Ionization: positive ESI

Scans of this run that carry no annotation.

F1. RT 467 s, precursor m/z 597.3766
strong (>30%): 597.377
medium (5-30%): 133.085 89.059
weak (<5%): 595.718 177.110 188.104 221.137 144.077 210.116 166.092 595.365 155.097 590.716 595.506 333.189 577.467 199.091 421.233 595.462 232.123 590.392 243.145 594.489 276.153 377.211 363.920 254.144 97.102

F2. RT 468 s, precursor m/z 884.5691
strong (>30%): 884.568
medium (5-30%): 880.605 881.609 882.597 882.091
weak (<5%): 133.085 177.111 89.059 851.573 221.140 117.090 852.083 879.601 369.287 166.091 265.162 595.334 852.043 385.366 397.241 881.110 377.218 341.336 596.326 862.549 881.710 325.265 877.490

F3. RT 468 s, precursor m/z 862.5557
strong (>30%): 862.556
medium (5-30%): 860.076 860.577
weak (<5%): 89.058 133.084 829.551 265.167 830.545 311.298 859.535 117.091 830.049 312.297 341.338 858.635 860.194 385.368 177.111 353.218

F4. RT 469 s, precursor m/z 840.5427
strong (>30%): 840.541
medium (5-30%): 836.580 838.565 838.064 837.582
weak (<5%): 89.059 133.084 177.111 808.044 221.137 808.538 807.536 265.161 117.090 829.550 835.578 309.188 830.029 166.089 377.222 421.236

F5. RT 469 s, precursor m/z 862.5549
strong (>30%): 862.555
medium (5-30%): 860.076 860.575
weak (<5%): 89.058 829.551 133.086 830.051 177.111 312.304 221.139 851.556 311.290 818.520 341.345 830.554 117.092 232.128 831.066 166.089 797.003 858.624 861.024 858.592 859.546 859.609 819.527 336.238 385.368

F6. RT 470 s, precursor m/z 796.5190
strong (>30%): 796.516
medium (5-30%): 792.553 794.541 794.040 793.554
weak (<5%): 89.060 177.113 133.085 221.138 243.152 102.067 785.514 309.189 265.162 117.090 385.369

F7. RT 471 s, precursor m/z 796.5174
strong (>30%): 796.516
medium (5-30%): 792.553 794.038 794.541 793.558
weak (<5%): 133.085 177.111 89.059 763.516 221.137 785.527 243.149 265.164 786.031 199.126 341.342 117.090 764.516 764.015

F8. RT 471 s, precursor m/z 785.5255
strong (>30%): 311.294 89.059 133.085 785.528 782.495 782.988 254.142 177.111 752.492 210.116 752.999 380.281 232.129
medium (5-30%): 783.488 312.297 117.090 783.558 276.157 320.184 341.347 144.075 659.383 781.987 753.495 402.297 781.485 336.259 221.143

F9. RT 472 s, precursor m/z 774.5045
strong (>30%): 774.503
medium (5-30%): 772.026 772.526
weak (<5%): 133.085 177.112 221.138 89.059 265.165 199.125 763.515 341.340 243.152 312.299 742.007 117.090 741.499 385.368 742.498 311.290 764.515 309.190

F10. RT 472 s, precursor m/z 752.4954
strong (>30%): 752.490
medium (5-30%): 748.526 750.011 750.514 749.528 89.059
weak (<5%): 133.085 177.111 221.137 265.164 199.126 243.150 341.339 117.090 155.097 102.066 742.003 309.193 626.377 124.081 178.116 741.500 87.041 144.075 385.361

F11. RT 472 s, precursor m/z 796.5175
strong (>30%): 796.515
medium (5-30%): 792.553 794.541 794.040 793.554
weak (<5%): 133.083 177.111 89.060 764.010 763.517 221.139 243.152 786.020 265.166 309.190 134.089 144.076 341.338 155.099 117.090

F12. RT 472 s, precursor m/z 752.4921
strong (>30%): 752.490
medium (5-30%): 750.011 750.512 748.527 749.529
weak (<5%): 177.111 133.085 221.140 89.059 243.151 265.165 199.126 741.497 742.004 341.340 117.090 719.986 155.100 385.369 742.498

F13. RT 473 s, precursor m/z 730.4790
strong (>30%): 730.477
medium (5-30%): 727.998 728.499
weak (<5%): 177.111 133.085 89.059 221.138 243.152 265.164 719.490 199.125 155.099 604.369 719.983 341.339 117.090 385.368 87.043 309.193 697.475

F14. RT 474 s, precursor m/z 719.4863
strong (>30%): 133.085 719.483 89.059 177.111 232.129 276.154 336.260 716.452 358.272 210.117 380.285
medium (5-30%): 254.143 314.245 716.953 188.103 221.137 144.073 717.511 85.100 380.787 166.090 421.239 117.092 377.215 717.455 333.188 593.852 311.295

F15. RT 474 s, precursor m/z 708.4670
strong (>30%): 708.463
medium (5-30%): 706.490 705.986 705.504
weak (<5%): 704.502 89.059 133.085 177.112 221.138 265.164 243.150 697.977 199.125 155.097 385.364 341.339 697.466 377.215 87.043

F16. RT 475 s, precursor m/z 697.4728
strong (>30%): 89.059 311.294 133.085 697.469 177.112 210.117 254.141 358.268 232.128 188.103 276.155
medium (5-30%): 144.078 421.244 571.330 336.256 333.187 694.444 377.213 694.944 166.089 341.338 117.090 298.174 221.137 320.181 402.291 380.283 312.298

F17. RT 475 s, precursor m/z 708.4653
strong (>30%): 708.464
medium (5-30%): 705.984 706.488
weak (<5%): 705.505 177.112 133.085 704.499 89.060 221.139 697.469 243.149 199.125 265.166 697.973 341.341 675.457 155.098 385.372

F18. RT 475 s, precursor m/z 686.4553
strong (>30%): 686.451
medium (5-30%): 683.972 684.472 133.085
weak (<5%): 177.112 89.059 221.138 199.125 243.149 675.458 155.098 265.163 560.347 385.367 675.964 117.090 309.192 341.342 175.095 190.121 311.295 560.841 124.080 254.141

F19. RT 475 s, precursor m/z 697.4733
strong (>30%): 89.060 133.085 697.471 177.112 311.294 276.156 254.142 232.129 210.116 694.943 694.441 188.102 571.830 358.270 336.257 571.329 117.090
medium (5-30%): 166.089 221.139 298.170 377.214 695.434 341.339 144.075 695.941 314.245 333.190 380.289

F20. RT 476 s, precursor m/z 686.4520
strong (>30%): 686.451
medium (5-30%): 683.973 684.475
weak (<5%): 177.112 133.085 89.059 221.139 675.460 199.124 675.966 243.151 265.165 155.098 341.341 676.463 653.448 117.091

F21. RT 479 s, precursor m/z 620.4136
strong (>30%): 620.411
medium (5-30%): 133.085
weak (<5%): 617.450 618.437 89.060 177.111 617.932 540.004 221.137 199.125 609.420 243.151 155.098 616.446 265.165 609.918 287.944 477.992 475.995 415.973 245.937 558.017 393.968 351.960 247.932 289.945 210.117 117.090

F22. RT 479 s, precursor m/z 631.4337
strong (>30%): 133.085 89.059 631.431 188.102 210.116 177.112 232.130 628.399 505.790 166.090 336.259 254.141 144.076
medium (5-30%): 377.216 314.244 628.897 276.158 421.239 505.292 358.269 629.406 298.170 221.139 336.762 341.338 117.091 629.454 385.369

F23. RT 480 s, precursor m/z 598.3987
strong (>30%): 598.398
weak (<5%): 595.919 133.085 596.421 177.112 89.059 221.139 587.407 587.910 199.125 155.098 243.151 254.140 588.412 341.340 276.155 232.128 265.164 472.291 188.104 210.116

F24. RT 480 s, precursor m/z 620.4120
strong (>30%): 620.411
weak (<5%): 617.933 133.085 89.059 540.007 618.436 177.111 609.421 221.138 617.455 393.971 199.125 455.989 331.955 609.923 558.021 413.976 155.099 475.996 247.929 477.990 265.165 243.935 290.925 243.151 245.935 232.130 254.140

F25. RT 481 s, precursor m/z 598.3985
strong (>30%): 598.398
weak (<5%): 595.922 133.085 177.111 596.421 89.059 587.407 221.138 587.908 199.125 155.098 243.149 232.128 461.268 188.102 588.415 210.116 265.164 166.090 565.392

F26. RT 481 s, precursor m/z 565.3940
strong (>30%): 89.059 133.085 188.103 177.112 232.129 166.089 210.116 144.076 254.142
medium (5-30%): 439.252 377.215 85.100 276.158 565.391 562.359 333.187 314.243 221.138 358.269 311.293 439.756 543.383 314.743 336.256 298.168 380.281 562.565 562.863

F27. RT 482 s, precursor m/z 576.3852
strong (>30%): 576.384
weak (<5%): 133.085 177.111 89.060 573.908 574.407 221.138 565.392 565.893 155.098 439.253 166.089 199.125 232.128 243.151 188.102 573.422 265.164 566.392 124.080 210.117

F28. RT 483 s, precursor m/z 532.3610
strong (>30%): 532.359
medium (5-30%): 133.085 177.112 89.060
weak (<5%): 155.098 221.137 199.127 102.067 530.386 395.225 521.370 146.091 521.868 80.055 265.163 124.079 529.400 85.100 188.102 87.041 144.074 178.111 395.727 134.089 309.194 525.288 164.104 97.099

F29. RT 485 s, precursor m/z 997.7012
strong (>30%): 997.701
weak (<5%): 993.745 994.744

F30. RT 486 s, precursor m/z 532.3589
strong (>30%): 532.358
weak (<5%): 89.059 177.112 133.085 521.367 199.125 529.878 155.098 521.876 530.384 221.139 243.152 395.226 210.117 254.142 395.728 146.091 102.068 124.080 188.105 276.154 253.290

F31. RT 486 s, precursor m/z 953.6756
strong (>30%): 953.675
weak (<5%): 949.721

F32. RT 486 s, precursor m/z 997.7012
strong (>30%): 997.701
weak (<5%): 993.747 994.763

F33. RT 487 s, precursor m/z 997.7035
strong (>30%): 997.701
weak (<5%): 993.747 993.666 994.769 994.661 995.675

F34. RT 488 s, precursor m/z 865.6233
strong (>30%): 865.623
weak (<5%): 861.670

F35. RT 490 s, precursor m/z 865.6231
strong (>30%): 865.622
weak (<5%): 861.677

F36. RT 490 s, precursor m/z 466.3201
strong (>30%): 466.319
medium (5-30%): 133.085
weak (<5%): 464.366 89.061 80.055 310.313 199.125 177.114 463.362 153.126 210.112 329.190 180.140 224.160 135.103 463.426 97.099 221.096 87.040 164.107 303.253 89.045 90.060 153.153 193.118 340.203 98.104 135.119

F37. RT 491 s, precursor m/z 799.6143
strong (>30%): 799.618 133.085 89.059
medium (5-30%): 341.345 796.537 177.111 117.092 87.041 221.140 353.213 797.564 797.529 385.370 795.550 253.288 265.173 99.114 716.470 797.030 249.151 175.094 134.088 161.113 715.472 503.263 135.107 371.217 397.230

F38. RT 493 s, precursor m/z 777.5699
strong (>30%): 777.570
weak (<5%): 773.617

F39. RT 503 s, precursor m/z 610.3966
strong (>30%): 610.396
medium (5-30%): 607.454 608.396 607.414 227.202 423.357 607.360 283.265 369.262 606.597 133.083 117.090 607.916 175.133 201.164
weak (<5%): 592.512 221.169 199.126 467.240 590.058 364.322 589.473 608.609 308.172 308.295 339.240 345.205 171.113

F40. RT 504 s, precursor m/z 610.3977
strong (>30%): 610.396
medium (5-30%): 607.449 608.422 423.360 608.485 607.613 406.351 607.402 309.330 227.203 485.348 353.262 607.499
weak (<5%): 545.371 392.165 607.903 329.218 553.345 568.466 287.211 338.286 212.178 239.083 458.335 95.085 211.129 411.355

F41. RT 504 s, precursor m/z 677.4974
strong (>30%): 677.495
medium (5-30%): 674.465 675.467 674.627 675.531 368.322 115.076 276.167 675.621 673.772 215.143 358.271 469.244 288.157 534.384 567.319 233.185 193.123 213.110 156.130 444.305 537.245 467.379 226.165 253.190 398.290 570.278 673.480

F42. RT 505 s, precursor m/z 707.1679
strong (>30%): 707.173 705.489
medium (5-30%): 703.489 703.527 703.417 704.502 217.110 704.434 299.062 300.069 646.146 428.310 431.277 125.094 174.089 226.045 703.794 395.749 130.964 354.206 175.036 184.075 339.323 515.376 163.112 285.027 358.061 200.208

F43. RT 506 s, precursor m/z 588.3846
strong (>30%): 588.386
medium (5-30%): 310.306 227.201 281.286 585.369 586.388 586.037 261.103 167.087 341.306 133.083 234.947 411.357 454.968 122.076 585.439 586.879 161.120 134.070 423.361 115.070 159.102 279.180 234.147 368.279 420.245 586.701 375.243

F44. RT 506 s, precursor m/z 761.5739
strong (>30%): 761.571
medium (5-30%): 759.555 757.537 759.032 758.016 758.540 758.565 133.101
weak (<5%): 642.883 137.104 175.136 759.647 757.505 759.466 233.175 374.780 742.585 758.717 291.155 480.377 707.497 759.808 124.118 439.795 127.078 278.884 200.121 303.712

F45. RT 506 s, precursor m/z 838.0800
strong (>30%): 838.076 835.602 836.563
medium (5-30%): 835.098 179.117 834.571 834.629 603.404 426.310 836.049 259.176 471.365 579.355 237.158 381.317 752.493 161.097 788.555 406.210 446.788 462.200 271.202 563.403 818.540 113.065 707.467 298.200 417.224

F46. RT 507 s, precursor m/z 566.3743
strong (>30%): 566.373
medium (5-30%): 282.294 563.571 564.448 563.354 283.281 564.569 208.127 284.267 503.329 283.226 309.106 210.109 563.452 131.075 159.069 163.053 280.261
weak (<5%): 316.250 358.265 281.304 407.381 564.862 206.051 285.111 530.966 563.847 267.149

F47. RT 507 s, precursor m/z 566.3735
strong (>30%): 566.371
medium (5-30%): 564.367 563.365 563.569 281.297 554.209 563.417 282.281 135.115 227.201 546.534 547.434 564.087 294.192 564.579
weak (<5%): 564.471 173.122 539.288 509.475 399.202 546.460 137.103 228.194 241.144 373.248 157.099 232.125 315.216

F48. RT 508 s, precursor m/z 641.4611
strong (>30%): 641.461
medium (5-30%): 639.489 639.458 387.233 638.510 175.137 626.583 639.583 311.309 455.348
weak (<5%): 277.198 117.091 343.313 385.289 638.447 639.615 89.061 95.054 621.554 639.400 282.275 461.278 115.074 133.088 146.111 638.405 97.084 179.086

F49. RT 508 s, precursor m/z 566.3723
strong (>30%): 566.374
medium (5-30%): 563.377 227.200 563.571 131.082 564.390 299.302 281.303 564.457 441.327 309.108 319.869 423.386 412.365 113.074 564.345
weak (<5%): 315.174 552.531 209.102 249.225 323.084 361.219 413.390 505.326 510.948 235.133 508.445 281.182

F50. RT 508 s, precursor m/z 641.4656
strong (>30%): 641.460
medium (5-30%): 638.437 639.465 639.415 282.275 638.400 175.132 293.206 159.001 217.107 313.264 368.323 419.360 179.112 390.310 490.406 615.487
weak (<5%): 139.111 440.389 524.462 622.951 123.041 131.096 208.133 449.340 625.465 637.500 386.210

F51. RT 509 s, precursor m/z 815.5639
strong (>30%): 815.558
medium (5-30%): 813.586 813.084 812.605 811.536 621.416 812.571
weak (<5%): 812.533 619.523 234.169 313.238 597.647 287.181 813.825 99.076 197.187 812.378 505.337 775.214 812.465 204.152 762.995 780.855 797.559 130.098 605.536 143.012 236.920
